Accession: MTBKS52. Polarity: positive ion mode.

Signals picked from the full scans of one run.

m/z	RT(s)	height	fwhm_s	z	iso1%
360.161	281	1.3e1	4	-	-
102.085	281	4.1e0	4	-	-
375.005	281	2.7e1	2	-	-
667.178	281	1.2e1	4	-	-
789.221	281	1.2e1	3	-	-
102.097	281	7.0e0	6	-	-
130.010	282	6.4e0	7	-	-
156.974	283	7.1e0	6	-	-
622.308	283	6.1e0	3	-	-
141.963	284	3.8e1	5	-	-
735.896	284	1.9e1	5	-	-
110.019	284	1.4e1	14	-	-
340.081	284	2.3e1	4	-	-
479.111	285	2.7e1	3	-	-
111.984	287	1.7e1	3	-	-
624.264	287	9.1e0	3	-	-
172.004	288	7.3e0	5	-	-
112.017	288	1.9e1	9	-	-
100.510	288	1.3e1	5	-	-
578.163	288	1.2e1	3	-	-
156.967	288	1.0e1	5	-	-
112.961	289	9.1e0	4	-	-
130.008	289	9.1e0	4	-	-
112.518	289	5.1e0	2	-	-
821.251	290	6.9e0	4	-	-
856.143	290	2.5e1	3	-	-
815.198	290	1.7e1	4	-	-
823.205	291	2.7e1	3	-	-
900.131	291	7.5e0	4	-	-
796.121	291	1.5e1	4	-	-
769.488	291	8.6e0	3	-	-
944.157	291	7.1e0	3	-	-
812.681	292	1.6e1	3	-	-
1511.427	292	1.3e1	3	-	-
159.964	292	8.1e0	5	-	-
1595.323	292	3.4e1	4	1	79
413.065	292	3.2e1	3	-	-
809.166	292	2.5e1	3	-	-
1263.355	292	2.0e1	3	-	-
770.712	292	1.5e1	5	-	-
